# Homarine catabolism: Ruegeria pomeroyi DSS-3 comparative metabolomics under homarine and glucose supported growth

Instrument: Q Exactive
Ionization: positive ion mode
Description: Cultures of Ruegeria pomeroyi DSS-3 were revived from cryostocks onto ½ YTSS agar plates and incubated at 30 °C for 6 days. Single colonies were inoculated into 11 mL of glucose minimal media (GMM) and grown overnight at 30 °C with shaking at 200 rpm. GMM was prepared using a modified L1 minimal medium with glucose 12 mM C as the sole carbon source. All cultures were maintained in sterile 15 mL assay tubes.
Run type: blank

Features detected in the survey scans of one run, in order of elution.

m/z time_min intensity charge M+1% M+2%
265.191 1.56 7.0e4 - - -
452.266 1.56 6.7e4 - - -
356.192 1.56 6.5e4 - - -
356.264 1.56 6.3e4 - - -
346.186 1.56 5.3e4 - - -
280.212 1.56 5.1e4 - - -
382.207 1.58 1.4e5 - - -
276.144 1.58 1.3e5 - - -
222.143 1.58 1.2e5 - - -
336.202 1.58 1.2e5 - - -
312.165 1.58 1.1e5 - - -
366.213 1.58 8.9e4 - - -
332.186 1.58 8.8e4 - - -
274.165 1.58 8.7e4 - - -
379.208 1.58 7.9e4 - - -
398.202 1.58 7.3e4 - - -
440.212 1.58 5.8e4 - - -
252.181 1.58 5.6e4 - - -
253.180 1.58 5.1e4 - - -
406.222 1.58 3.8e4 - - -
249.170 1.59 1.6e5 - - -
289.201 1.59 1.5e5 - - -
396.223 1.59 1.4e5 - - -
158.154 1.59 1.3e5 - - -
101.060 1.59 1.2e5 - - -
305.159 1.59 1.1e5 - - -
88.022 1.59 1.0e5 - - -
310.186 1.59 9.4e4 - - -
224.186 1.59 8.7e4 - - -
202.144 1.59 8.4e4 - - -
225.148 1.59 7.8e4 - - -
460.311 1.59 7.6e4 - - -
185.117 1.59 7.3e4 - - -
262.165 1.59 7.1e4 - - -
123.081 1.59 6.8e4 - - -
318.155 1.59 6.5e4 - - -
274.274 1.59 5.8e4 - - -
233.175 1.59 5.7e4 - - -
414.269 1.59 5.5e4 - - -
107.086 1.59 5.3e4 - - -
173.117 1.59 5.1e4 - - -
192.138 1.59 5.0e4 - - -
238.165 1.59 4.8e4 - - -
273.185 1.59 4.7e4 - - -
234.134 1.61 1.6e5 - - -
229.107 1.61 1.6e5 - - -
307.211 1.61 1.5e5 - - -
167.107 1.61 1.3e5 - - -
266.196 1.61 1.0e5 - - -
430.301 1.61 8.1e4 - - -
304.175 1.61 8.0e4 - - -
394.208 1.61 7.5e4 - - -
386.275 1.61 7.3e4 - - -
95.086 1.61 7.0e4 - - -
141.001 1.61 6.4e4 - - -
153.091 1.61 6.4e4 - - -
380.228 1.61 5.1e4 - - -
155.070 1.61 4.8e4 - - -
241.107 1.61 4.8e4 - - -
183.138 1.61 4.0e4 - - -
327.141 1.62 1.6e5 - - -
115.076 1.62 1.5e5 - - -
173.081 1.62 1.4e5 - - -
91.055 1.62 8.8e4 - - -
97.065 1.62 8.6e4 - - -
171.102 1.62 6.6e4 - - -
400.254 1.62 6.2e4 - - -
350.196 1.62 5.7e4 - - -
216.159 1.62 5.5e4 - - -
228.069 1.62 5.3e4 - - -
532.295 1.62 5.2e4 - - -
221.138 1.62 5.0e4 - - -
109.065 1.62 4.8e4 - - -
370.207 1.64 1.6e5 - - -
105.034 1.64 1.2e5 - - -
346.222 1.64 8.8e4 - - -
340.160 1.64 7.7e4 - - -
187.126 1.64 7.4e4 - - -
169.086 1.64 6.6e4 - - -
416.285 1.64 6.1e4 - - -
564.359 1.64 6.0e4 - - -
307.188 1.64 5.9e4 - - -
105.070 1.64 5.9e4 - - -
258.170 1.64 4.4e4 - - -
188.128 1.64 4.2e4 - - -
268.139 1.64 4.1e4 - - -
282.206 1.64 4.0e4 - - -
277.128 1.65 1.4e5 - - -
299.110 1.65 1.3e5 - - -
342.249 1.65 1.2e5 - - -
199.181 1.65 1.1e5 - - -
205.107 1.65 1.1e5 - - -
222.134 1.65 9.9e4 - - -
259.118 1.65 8.1e4 - - -
350.181 1.65 7.7e4 - - -
228.123 1.65 6.5e4 - - -
235.154 1.65 6.4e4 - - -
237.133 1.65 6.4e4 - - -
233.078 1.65 5.9e4 - - -
214.144 1.65 5.3e4 - - -
298.201 1.65 4.7e4 - - -
322.150 1.67 1.4e5 - - -
254.160 1.67 9.0e4 - - -
416.247 1.67 8.5e4 - - -
211.133 1.67 8.3e4 - - -
324.165 1.67 7.4e4 - - -
256.154 1.67 7.1e4 - - -
504.337 1.67 6.3e4 - - -
246.170 1.67 5.9e4 - - -
330.191 1.67 4.5e4 - - -
520.333 1.68 1.4e5 - - -
282.155 1.68 1.3e5 - - -
180.159 1.68 1.1e5 - - -
446.295 1.68 1.0e5 - - -
144.138 1.68 9.0e4 - - -
170.154 1.68 8.5e4 - - -
372.259 1.68 7.5e4 - - -
490.322 1.68 7.5e4 - - -
208.154 1.68 6.9e4 - - -
212.143 1.68 6.0e4 - - -
227.164 1.68 5.8e4 - - -
260.186 1.68 5.6e4 - - -
368.191 1.68 4.5e4 - - -
328.233 1.68 4.4e4 - - -
89.060 1.68 3.9e4 - - -
237.170 1.70 8.3e4 - - -
402.269 1.70 8.3e4 - - -
428.212 1.70 7.8e4 - - -
221.170 1.70 5.7e4 - - -
180.102 1.70 5.3e4 - - -
197.117 1.70 4.7e4 - - -
360.253 1.70 3.5e4 - - -
372.222 1.71 8.3e4 - - -
280.139 1.71 6.0e4 - - -
130.123 1.71 6.0e4 - - -
164.107 1.71 5.7e4 - - -
289.248 1.71 5.0e4 - - -
264.144 1.71 4.9e4 - - -
182.154 1.71 4.4e4 - - -
162.104 1.71 3.8e4 - - -
200.164 1.73 1.3e5 - - -
123.117 1.73 9.5e4 - - -
191.128 1.73 8.9e4 - - -
218.139 1.73 6.4e4 - - -
186.149 1.73 6.0e4 - - -
357.116 1.73 4.9e4 - - -
204.102 1.73 4.3e4 - - -
340.197 1.73 4.0e4 - - -
304.139 1.73 3.1e4 - - -
124.087 1.74 1.4e5 - - -
183.102 1.74 1.3e5 - - -
282.191 1.74 1.1e5 - - -
149.117 1.74 7.7e4 - - -
198.185 1.74 7.6e4 - - -
73.065 1.74 6.6e4 - - -
477.310 1.74 5.2e4 - - -
604.245 1.74 5.0e4 - - -
151.112 1.74 4.7e4 - - -
182.118 1.74 4.0e4 - - -
134.097 1.74 3.1e4 - - -
176.139 1.74 2.9e4 - - -
358.244 1.76 6.2e4 - - -
155.107 1.76 5.5e4 - - -
176.107 1.76 3.8e4 - - -
268.175 1.78 1.1e5 - - -
196.170 1.78 1.1e5 - - -
216.196 1.78 6.7e4 - - -
150.091 1.78 5.7e4 - - -
148.112 1.78 5.6e4 - - -
328.197 1.79 9.0e4 - - -
286.157 1.79 6.0e4 - - -
157.142 1.79 4.3e4 - - -
141.091 1.79 2.9e4 - - -
196.097 1.79 2.8e4 - - -
238.129 1.79 2.7e4 - - -
117.091 1.81 5.9e4 - - -
172.133 1.81 5.2e4 - - -
328.062 1.81 4.1e4 - - -
211.144 1.81 4.0e4 - - -
179.092 1.81 3.7e4 - - -
95.019 1.81 3.2e4 - - -
247.118 1.81 3.0e4 - - -
166.123 1.81 2.7e4 - - -
302.196 1.82 1.1e5 - - -
212.165 1.82 8.9e4 - - -
348.048 1.82 4.1e4 - - -
238.201 1.82 3.3e4 - - -
225.196 1.82 2.6e4 - - -
204.123 1.82 2.4e4 - - -
135.102 1.84 9.9e4 - - -
136.076 1.84 9.6e4 - - -
140.082 1.84 7.8e4 - - -
142.123 1.84 6.6e4 - - -
117.066 1.84 6.4e4 - - -
223.154 1.84 5.8e4 - - -
394.171 1.84 5.7e4 - - -
140.107 1.84 4.4e4 - - -
154.123 1.84 4.3e4 - - -
218.175 1.84 3.7e4 - - -
89.035 1.84 3.6e4 - - -
